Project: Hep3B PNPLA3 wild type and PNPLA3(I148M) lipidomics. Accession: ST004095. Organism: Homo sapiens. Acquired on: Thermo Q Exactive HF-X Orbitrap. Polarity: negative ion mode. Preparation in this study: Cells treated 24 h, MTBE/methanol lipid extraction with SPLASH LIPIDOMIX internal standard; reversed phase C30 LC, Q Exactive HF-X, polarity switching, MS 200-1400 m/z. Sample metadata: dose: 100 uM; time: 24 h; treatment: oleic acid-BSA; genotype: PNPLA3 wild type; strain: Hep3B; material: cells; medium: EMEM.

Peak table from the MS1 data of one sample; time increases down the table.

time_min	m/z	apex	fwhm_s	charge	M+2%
24.07	210.9159	3.9e4	22	-	-
24.07	1013.8775	3.6e4	16	-	-
24.10	214.4743	6.2e4	6	-	-
24.10	567.5363	3.6e4	37	-	-
24.11	770.5742	6.7e4	97	-	-
24.13	724.6890	3.8e4	66	-	-
24.13	810.9101	3.6e4	5	-	-
24.17	639.5940	1.3e5	164	-	-
24.17	629.4430	5.2e4	48	1	-
24.19	795.6347	4.8e4	96	-	-
24.19	696.6580	4.7e4	173	-	-
24.19	248.8858	3.6e4	9	-	-
24.20	737.5804	1.2e5	156	-	-
24.20	815.5619	6.3e4	21	-	-
24.20	1080.8624	3.9e4	28	-	-
24.22	735.5818	3.0e5	183	-	-
24.23	715.6128	8.7e4	81	1	-
24.23	743.6324	4.4e4	119	-	-
24.28	214.4708	7.7e4	22	-	-
24.28	738.5830	6.3e4	120	-	-
24.29	747.6166	3.3e5	193	-	-
24.29	762.6009	2.2e5	136	-	-
24.29	794.6325	1.5e5	98	-	-
24.29	248.8882	4.7e4	82	-	-
24.31	815.6042	1.6e5	97	-	-
24.32	743.5953	1.8e5	185	-	-
24.32	244.9005	1.8e5	194	-	-
24.32	612.5651	9.9e4	148	1	-
24.34	710.6497	1.4e5	186	-	-
24.34	412.3876	4.2e4	47	-	-
24.34	570.5180	3.8e4	24	-	-
24.34	493.4627	3.7e4	17	-	-
24.35	723.6264	4.1e4	53	-	-
24.37	248.8907	4.1e4	14	-	-
24.38	763.6042	1.2e5	97	1	-
24.40	500.4387	1.3e5	186	-	-
24.40	462.3225	7.2e4	153	-	-
24.44	1028.8693	2.3e5	194	-	-
24.44	719.5867	1.3e5	132	-	-
24.44	226.9655	6.9e4	66	-	-
24.46	727.6480	8.8e4	163	-	-
24.46	1044.8561	4.2e4	42	-	-
24.47	583.5308	2.7e5	186	-	-
24.47	659.4536	4.2e4	46	-	-
24.49	727.6003	1.2e5	152	1	-
24.50	861.5921	1.2e5	96	-	-
24.50	703.5905	4.8e4	38	-	-
24.50	299.9796	3.7e4	105	-	-
24.50	280.8983	3.6e4	31	-	-
24.52	840.6215	7.0e4	58	-	-
24.53	1017.8369	5.4e4	35	1	-
24.53	398.3720	5.2e4	69	-	-
24.53	543.4444	4.5e4	37	-	-
24.53	214.4753	4.4e4	8	-	-
24.55	685.5056	6.1e4	42	-	-
24.55	553.5020	4.2e4	59	-	-
24.56	580.5755	4.4e4	46	-	-
24.56	557.5027	4.0e4	37	-	-
24.58	1013.8772	4.3e4	16	-	-
24.59	717.6107	4.2e4	54	-	-
24.61	726.6450	2.9e5	193	-	-
24.61	795.5879	5.8e4	118	-	-
24.61	469.4260	3.9e4	39	-	-
24.61	622.6226	3.8e4	50	-	-
24.64	640.9116	4.4e4	31	-	-
24.65	657.4745	7.3e4	56	-	-
24.65	720.5898	7.1e4	133	-	-
24.65	824.6264	3.8e4	5	-	-
24.70	1095.8527	1.1e5	98	-	-
24.70	597.5463	5.8e4	46	-	-
24.70	857.5727	4.2e4	23	-	-
24.70	1097.8596	3.9e4	60	-	-
24.70	625.5775	3.9e4	10	-	-
24.74	214.4745	6.3e4	14	-	-
24.76	594.5909	3.9e4	23	-	-
24.77	721.5859	5.1e4	17	-	-
24.79	248.9450	4.6e4	6	-	-
24.79	711.6541	3.9e4	40	-	-
24.82	1007.8971	4.9e4	167	-	-
24.83	736.5852	1.5e5	165	-	-
24.83	213.9105	6.4e4	117	-	-
24.85	748.6187	8.2e4	160	-	-
24.85	781.6077	5.7e4	100	-	-
24.86	687.4843	3.6e4	14	-	-
24.89	248.9725	2.7e5	22	-	-
24.89	841.6268	4.8e4	65	-	-
24.90	812.5853	5.8e4	87	-	-
24.90	471.3867	3.9e4	7	-	-
24.90	825.6319	3.6e4	36	-	-
24.92	741.5693	4.3e4	93	-	-
24.98	299.9190	3.0e5	196	1	-
24.98	823.6236	4.6e4	59	-	-
24.98	1079.8584	4.6e4	16	-	-
24.99	843.5926	2.7e5	98	1	25
25.01	233.9302	2.3e5	11	-	-
25.01	230.9313	1.7e5	6	-	-
25.01	206.9420	8.8e4	8	-	-
25.01	572.9241	6.4e4	18	-	-
25.01	390.8706	6.4e4	15	-	-
25.01	1141.8433	6.1e4	40	1	-
25.01	229.0898	4.7e4	7	-	-
25.02	236.9299	3.5e5	5	-	-
25.02	656.8853	3.1e5	5	-	-
25.02	204.9398	2.1e5	13	-	-
25.02	234.9291	2.0e5	9	-	-
25.02	724.8729	1.8e5	5	-	-
25.02	238.9318	1.7e5	8	-	-
25.02	232.9301	1.5e5	20	-	-
25.02	202.9391	1.4e5	6	-	-
25.02	792.8609	1.1e5	5	-	-
25.02	203.9405	1.0e5	6	-	-
25.02	860.8480	7.2e4	3	-	-
25.02	201.9404	3.7e4	5	-	-
25.02	475.8862	3.6e4	4	-	-
25.04	400.9090	3.5e5	5	-	-
25.04	468.8963	2.5e5	5	-	-
25.04	514.8927	2.5e5	5	1	-
25.04	536.8841	2.3e5	5	-	-
25.04	604.8717	2.3e5	4	-	-
25.04	582.8800	1.9e5	5	1	-
25.04	672.8592	1.8e5	4	-	-
25.04	367.9064	1.6e5	9	1	-
25.04	498.9158	1.5e5	5	1	14
25.04	566.9030	1.2e5	5	1	-
25.04	740.8468	1.1e5	5	-	-
25.04	634.8907	1.1e5	5	1	-
25.04	650.8673	1.1e5	6	-	-
25.04	718.8541	9.0e4	5	-	-
25.04	808.8340	8.2e4	5	-	-
25.04	435.8939	8.0e4	10	-	-
25.04	598.8547	6.9e4	5	-	-
25.04	552.8578	6.9e4	4	-	-
25.04	439.8881	6.1e4	5	-	-
25.04	472.9166	5.7e4	5	-	-
25.04	702.8777	5.7e4	5	-	-
25.04	786.8419	5.5e4	5	-	-
25.04	876.8215	5.1e4	5	-	-
25.04	556.8800	4.5e4	6	-	-
25.04	540.9038	4.1e4	9	-	-
25.04	386.9397	3.9e4	5	-	-
25.04	624.8676	3.6e4	13	-	-
25.04	692.8541	3.6e4	5	-	-
25.05	446.9053	3.3e5	5	-	-
25.05	430.9280	2.3e5	5	1	16
25.05	288.1398	1.6e5	11	1	-
25.05	394.8919	9.5e4	5	-	-
25.05	336.9416	8.3e4	5	-	-
25.05	462.8796	6.7e4	5	-	-
25.05	396.8908	6.5e4	5	-	-
25.05	530.8669	6.4e4	5	-	-
25.05	216.9806	6.3e4	10	-	-
25.05	688.8340	5.9e4	4	-	-
25.05	268.9542	5.5e4	5	-	-
25.05	404.9296	5.5e4	5	-	-
25.05	620.8455	5.4e4	4	-	-
25.05	203.9283	4.9e4	9	-	-
25.05	560.8858	4.8e4	8	-	-
25.05	260.0355	4.8e4	9	-	-
25.05	666.8419	4.5e4	5	-	-
25.05	254.9167	4.5e4	4	-	-
25.05	476.9210	4.1e4	4	-	-
25.05	802.8173	4.0e4	4	-	-
25.05	506.9814	4.0e4	10	-	-
25.05	608.8918	3.7e4	12	-	-
25.07	288.9365	2.6e5	11	1	14
25.07	356.9240	1.2e5	5	-	-
25.07	272.9591	1.2e5	6	1	27
25.07	362.8755	1.0e5	8	1	-
25.07	260.9161	9.0e4	6	-	-
25.07	328.9036	8.3e4	5	-	-
25.07	492.8984	8.2e4	5	-	-
25.07	424.9113	7.8e4	6	-	-
25.07	326.9047	7.4e4	5	-	-
25.07	274.0877	5.8e4	11	-	-
25.07	408.9334	4.7e4	5	-	-
25.07	258.9173	4.5e4	7	-	-
25.07	340.9464	4.5e4	5	-	-
25.07	644.8507	3.8e4	8	-	-
25.07	262.9117	3.7e4	6	-	-
25.07	257.9189	3.6e4	7	-	-
25.08	220.8771	2.5e5	15	-	-
25.08	219.8782	2.4e5	15	-	-
25.08	216.8792	2.0e5	15	-	-
25.08	303.9134	1.1e5	9	-	-
25.08	225.8970	9.6e4	12	-	-
25.08	371.9009	8.3e4	8	-	-
25.08	229.9369	5.9e4	22	-	-
25.08	317.9650	5.5e4	4	-	-
25.08	245.9834	4.0e4	19	-	-
25.12	224.8799	1.5e5	15	-	-
25.12	221.8784	1.4e5	16	-	-
25.13	222.8778	3.5e5	15	-	-
25.13	218.8776	1.2e5	14	-	-
25.13	440.8886	5.8e4	34	1	-
25.13	557.8336	5.2e4	6	-	-
25.13	576.8631	3.9e4	10	-	-
25.15	508.8760	4.7e4	40	-	-
25.16	348.8592	1.3e5	6	1	-
25.16	372.9014	1.1e5	22	1	-
25.16	511.7921	8.5e4	5	-	-
